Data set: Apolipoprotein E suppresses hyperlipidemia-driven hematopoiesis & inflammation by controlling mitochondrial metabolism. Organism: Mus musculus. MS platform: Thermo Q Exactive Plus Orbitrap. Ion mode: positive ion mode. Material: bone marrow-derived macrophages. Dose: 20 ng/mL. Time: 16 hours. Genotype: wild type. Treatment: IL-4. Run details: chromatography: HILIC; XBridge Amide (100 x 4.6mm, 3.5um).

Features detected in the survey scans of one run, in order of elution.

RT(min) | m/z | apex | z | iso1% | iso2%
7.01 | 124.0868 | 3.0e5 | - | - | -
7.03 | 178.1435 | 1.6e5 | - | - | -
7.06 | 170.1285 | 1.9e5 | - | - | -
7.09 | 130.0861 | 1.2e5 | - | - | -
7.09 | 545.2063 | 9.1e4 | - | - | -
7.09 | 83.0628 | 8.3e4 | - | - | -
7.09 | 99.0916 | 7.0e4 | - | - | -
7.12 | 118.1225 | 1.4e6 | 1 | 6 | -
7.12 | 144.9820 | 1.3e6 | - | - | -
7.12 | 718.0205 | 1.3e5 | - | - | -
7.12 | 720.0170 | 1.1e5 | - | - | -
7.12 | 198.1598 | 1.1e5 | - | - | -
7.12 | 528.1798 | 9.3e4 | - | - | -
7.12 | 138.0912 | 9.3e4 | - | - | -
7.18 | 307.1220 | 1.2e5 | - | - | -
7.21 | 134.1175 | 8.7e5 | - | - | -
7.24 | 240.1439 | 2.6e5 | - | - | -
7.24 | 130.0975 | 2.4e5 | - | - | -
7.24 | 739.9849 | 8.0e4 | - | - | -
7.27 | 173.0807 | 8.0e4 | - | - | -
7.30 | 74.0712 | 8.5e5 | - | - | -
7.30 | 116.1069 | 2.8e5 | - | - | -
7.30 | 276.1803 | 1.9e5 | - | - | -
7.33 | 207.1126 | 7.6e5 | 1 | 15 | -
7.33 | 118.0650 | 2.4e5 | - | - | -
7.33 | 711.0949 | 1.0e5 | - | - | -
7.36 | 166.0934 | 2.9e5 | - | - | -
7.36 | 549.0644 | 8.9e4 | - | - | -
7.38 | 104.1121 | 1.2e6 | - | - | -
7.38 | 145.1333 | 5.2e5 | - | - | -
7.38 | 104.0689 | 4.8e5 | - | - | -
7.38 | 503.0506 | 2.4e5 | - | - | -
7.38 | 146.0598 | 2.0e5 | - | - | -
7.38 | 167.0834 | 1.9e5 | - | - | -
7.38 | 168.0930 | 1.9e5 | - | - | -
7.38 | 419.5513 | 1.5e5 | - | - | -
7.38 | 159.0915 | 1.4e5 | - | - | -
7.38 | 708.0720 | 1.0e5 | - | - | -
7.38 | 713.5637 | 1.0e5 | - | - | -
7.38 | 166.1655 | 9.9e4 | - | - | -
7.38 | 168.1228 | 8.4e4 | - | - | -
7.38 | 166.0746 | 8.2e4 | - | - | -
7.38 | 722.0144 | 7.7e4 | - | - | -
7.38 | 366.5483 | 7.3e4 | - | - | -
7.41 | 338.0498 | 1.0e6 | - | - | -
7.41 | 88.0756 | 7.0e5 | - | - | -
7.41 | 336.0527 | 5.3e5 | - | - | -
7.41 | 448.0503 | 5.1e5 | - | - | -
7.41 | 166.0788 | 4.3e5 | - | - | -
7.41 | 132.0957 | 4.1e5 | - | - | -
7.41 | 104.6049 | 3.5e5 | - | - | -
7.41 | 179.0403 | 3.5e5 | - | - | -
7.41 | 103.6123 | 3.4e5 | - | - | -
7.41 | 192.1205 | 3.2e5 | - | - | -
7.41 | 189.0737 | 3.1e5 | - | - | -
7.41 | 250.1273 | 2.6e5 | - | - | -
7.41 | 130.0650 | 2.5e5 | - | - | -
7.41 | 268.1378 | 2.2e5 | - | - | -
7.41 | 103.6141 | 1.9e5 | - | - | -
7.41 | 287.0437 | 1.8e5 | - | - | -
7.41 | 76.0756 | 1.7e5 | - | - | -
7.41 | 104.6031 | 1.7e5 | - | - | -
7.41 | 110.0711 | 1.6e5 | - | - | -
7.41 | 557.0518 | 1.3e5 | - | - | -
7.41 | 112.8955 | 1.3e5 | - | - | -
7.41 | 344.0410 | 1.1e5 | - | - | -
7.41 | 166.0626 | 8.2e4 | - | - | -
7.44 | 104.1010 | 1.4e6 | - | - | -
7.44 | 104.1474 | 1.2e6 | - | - | -
7.44 | 226.0908 | 1.1e6 | - | - | -
7.44 | 104.0941 | 9.4e5 | - | - | -
7.44 | 60.0810 | 6.8e5 | - | - | -
7.44 | 166.0946 | 3.9e5 | - | - | -
7.44 | 225.0944 | 3.3e5 | - | - | -
7.44 | 873.0727 | 2.8e5 | - | - | -
7.44 | 144.0806 | 2.1e5 | - | - | -
7.44 | 131.0490 | 2.1e5 | - | - | -
7.44 | 86.0599 | 1.6e5 | - | - | -
7.44 | 115.0864 | 1.6e5 | - | - | -
7.44 | 182.0841 | 1.6e5 | - | - | -
7.44 | 716.0229 | 1.4e5 | - | - | -
7.44 | 341.0448 | 7.2e4 | - | - | -
7.47 | 499.0563 | 6.8e5 | - | - | -
7.47 | 104.1190 | 6.3e5 | - | - | -
7.47 | 104.0968 | 4.6e5 | - | - | -
7.47 | 104.0979 | 2.8e5 | - | - | -
7.47 | 723.0504 | 2.3e5 | - | - | -
7.47 | 495.0621 | 1.8e5 | - | - | -
7.47 | 103.0541 | 1.6e5 | - | - | -
7.47 | 209.0917 | 1.1e5 | - | - | -
7.47 | 272.1855 | 1.0e5 | - | - | -
7.47 | 664.0566 | 8.3e4 | - | - | -
7.50 | 132.0968 | 6.4e5 | - | - | -
7.50 | 166.0803 | 4.5e5 | - | - | -
7.50 | 132.1062 | 3.3e5 | - | - | -
7.50 | 133.0990 | 2.7e5 | - | - | -
7.50 | 166.0766 | 1.8e5 | - | - | -
7.50 | 190.0861 | 1.7e5 | - | - | -
7.50 | 149.0596 | 1.4e5 | - | - | -
7.50 | 181.0373 | 1.3e5 | - | - | -
